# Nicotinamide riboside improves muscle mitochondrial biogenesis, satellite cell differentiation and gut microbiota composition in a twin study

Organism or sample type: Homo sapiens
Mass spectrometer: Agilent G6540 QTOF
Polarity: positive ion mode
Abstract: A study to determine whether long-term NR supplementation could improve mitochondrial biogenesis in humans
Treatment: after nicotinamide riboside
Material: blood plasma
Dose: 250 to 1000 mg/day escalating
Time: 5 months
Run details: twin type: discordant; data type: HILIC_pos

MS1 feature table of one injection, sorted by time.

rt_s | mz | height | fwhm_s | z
297 | 439.382 | 9.0e2 | 4 | -
297 | 266.222 | 5.7e2 | 12 | -
297 | 196.125 | 5.4e2 | 7 | -
297 | 272.231 | 5.4e2 | 5 | -
297 | 409.372 | 5.1e2 | 13 | -
297 | 425.366 | 4.7e2 | 23 | -
297 | 312.324 | 4.4e2 | 19 | -
297 | 396.328 | 4.4e2 | 4 | -
297 | 682.806 | 3.8e2 | 3 | -
298 | 218.920 | 6.9e2 | 6 | -
298 | 679.507 | 4.7e2 | 12 | -
298 | 141.102 | 3.7e2 | 11 | -
298 | 350.326 | 1.4e3 | 29 | -
298 | 364.339 | 8.3e2 | 18 | -
298 | 422.883 | 4.8e2 | 10 | -
299 | 103.955 | 2.0e3 | 14 | -
299 | 468.389 | 1.5e3 | 43 | -
299 | 658.509 | 5.6e2 | 42 | -
299 | 208.133 | 5.1e2 | 16 | -
299 | 242.224 | 4.7e2 | 4 | -
299 | 412.850 | 3.7e2 | 2 | -
299 | 540.446 | 1.1e3 | 26 | -
299 | 435.322 | 9.8e2 | 10 | -
299 | 237.169 | 8.8e2 | 5 | -
299 | 227.175 | 6.3e2 | 5 | -
299 | 378.324 | 5.4e2 | 20 | -
299 | 571.462 | 5.1e2 | 10 | -
299 | 391.340 | 4.9e2 | 8 | -
300 | 105.954 | 8.0e2 | 9 | -
300 | 284.911 | 5.8e2 | 4 | -
301 | 707.490 | 7.0e2 | 16 | 1
301 | 469.396 | 5.0e2 | 6 | -
301 | 496.420 | 1.1e3 | 53 | -
301 | 237.232 | 6.2e2 | 8 | -
302 | 348.974 | 1.3e3 | 4 | -
302 | 234.982 | 1.1e3 | 4 | -
302 | 513.418 | 5.4e2 | 23 | -
302 | 783.030 | 2.0e3 | 2 | -
302 | 259.005 | 1.7e3 | 4 | -
302 | 178.085 | 1.2e3 | 2 | -
